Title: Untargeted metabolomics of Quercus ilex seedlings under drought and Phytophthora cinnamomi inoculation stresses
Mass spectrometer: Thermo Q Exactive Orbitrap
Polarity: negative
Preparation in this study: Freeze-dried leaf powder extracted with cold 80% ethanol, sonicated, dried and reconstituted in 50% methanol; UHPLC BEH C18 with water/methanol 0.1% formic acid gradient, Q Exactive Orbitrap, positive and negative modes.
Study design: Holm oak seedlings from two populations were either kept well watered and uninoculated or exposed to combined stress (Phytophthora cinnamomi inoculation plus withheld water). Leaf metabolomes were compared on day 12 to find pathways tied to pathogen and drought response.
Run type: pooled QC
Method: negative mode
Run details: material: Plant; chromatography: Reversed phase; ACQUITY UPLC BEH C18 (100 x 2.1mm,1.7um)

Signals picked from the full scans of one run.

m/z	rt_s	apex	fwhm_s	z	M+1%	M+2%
257.1027	299	1.1e6	3	-	-	-
361.1399	299	1.1e6	3	-	-	-
615.2286	299	6.8e5	3	-	-	-
521.1871	299	6.4e5	4	-	-	-
607.1638	299	6.0e5	5	-	-	-
593.1290	299	4.9e5	8	1	37	-
575.1537	299	4.9e5	3	-	-	-
637.1528	299	4.8e5	3	-	-	-
444.1295	299	4.3e5	4	-	-	-
385.1133	300	2.5e6	4	-	-	-
477.0588	300	2.4e6	4	1	23	26
539.0589	300	1.6e6	6	1	23	-
507.2066	300	1.1e6	4	-	-	-
553.1914	300	9.5e5	4	1	30	-
509.0693	300	7.9e5	5	-	-	-
439.0669	300	7.2e5	6	-	-	-
593.2440	300	4.8e5	3	-	-	-
403.1602	300	4.3e5	4	-	-	-
613.1916	301	3.7e6	3	1	36	-
583.1846	301	2.8e6	3	1	22	-
169.0140	301	1.8e6	117	-	-	-
567.1685	301	1.7e6	5	1	23	-
525.2180	301	1.5e6	4	1	28	-
161.0242	301	1.4e6	4	-	-	-
427.1814	301	1.4e6	4	1	24	-
505.1698	301	8.8e5	3	-	-	-
469.1918	301	8.8e5	3	-	-	-
395.1917	301	7.0e5	6	-	-	-
339.1289	301	6.6e5	3	-	-	-
734.1216	301	6.0e5	5	-	-	-
447.1866	301	5.1e5	5	-	-	-
507.1684	302	4.0e6	5	1	24	-
469.0747	302	2.7e6	4	1	19	-
491.1533	302	2.7e6	7	1	19	-
525.1967	302	2.5e6	5	1	30	7
215.0922	302	2.4e6	3	-	-	-
110.9756	302	1.9e6	9	-	-	-
435.2230	302	1.9e6	8	-	-	-
429.1525	302	1.8e6	3	1	20	35
571.2020	302	1.8e6	4	1	30	-
379.1140	302	1.2e6	3	-	-	-
285.1340	302	7.4e5	3	-	-	-
491.0569	302	6.9e5	3	-	-	-
485.0907	302	6.6e5	3	-	-	-
456.1716	302	4.8e5	3	-	-	-
639.1895	302	4.2e5	3	-	-	-
429.0822	303	1.3e6	3	-	-	-
415.1600	303	4.8e5	9	-	-	-
199.0973	304	2.2e6	4	-	-	-
448.1814	304	1.6e6	3	-	-	-
551.1505	304	9.6e5	3	-	-	-
420.0930	304	9.2e5	3	-	-	-
527.2341	304	6.7e5	7	1	27	-
275.1133	304	5.5e5	3	-	-	-
465.1973	304	5.3e5	3	-	-	-
451.2180	304	1.9e6	7	1	20	-
601.2129	304	1.4e6	4	-	-	-
501.1964	304	1.2e6	3	-	-	-
171.0660	304	1.1e6	4	-	-	-
132.8676	304	9.6e5	41	-	-	-
555.2072	304	8.2e5	3	1	28	-
385.1857	304	7.9e5	3	-	-	-
127.0763	304	6.2e5	4	-	-	-
567.2076	304	5.7e5	3	-	-	-
389.1446	304	5.2e5	4	-	-	-
497.1691	304	4.8e5	3	-	-	-
519.2052	304	4.7e5	4	-	-	-
659.1377	304	4.4e5	2	-	-	-
433.1134	305	3.6e6	3	1	24	-
485.1869	305	1.0e6	4	-	-	-
451.1030	305	8.2e5	3	-	-	-
293.1004	305	7.0e5	3	-	-	-
479.1186	305	6.4e5	4	-	-	-
561.1392	305	5.6e5	5	-	-	-
339.1054	305	5.0e5	4	-	-	-
409.1499	305	4.4e5	3	-	-	-
677.5607	305	4.2e5	3	-	-	-
493.1345	306	1.3e6	7	1	27	-
553.1919	306	9.7e5	4	-	-	-
495.1504	306	7.6e5	3	-	-	-
607.1271	306	7.2e5	3	-	-	-
389.1235	307	3.8e6	3	1	19	-
529.1529	307	3.5e6	4	1	23	-
487.1006	307	3.2e6	3	1	23	-
627.2285	307	2.8e6	4	1	36	9
495.2078	307	2.2e6	3	1	25	-
513.1370	307	2.1e6	3	1	17	-
425.1003	307	2.0e6	3	1	21	31
110.9756	307	1.9e6	7	-	-	-
451.1372	307	1.6e6	3	-	-	-
227.0706	307	1.4e6	3	-	-	-
453.1009	307	1.2e6	3	-	-	-
563.2334	307	1.1e6	3	-	-	-
585.2180	307	1.1e6	3	-	-	-
470.9860	307	1.0e6	3	-	-	-
483.0904	307	8.9e5	3	-	-	-
452.1194	307	6.8e5	3	-	-	-
356.9933	307	6.7e5	3	-	-	-
472.9829	307	6.7e5	3	-	-	-
113.5547	307	6.1e5	17	-	-	-
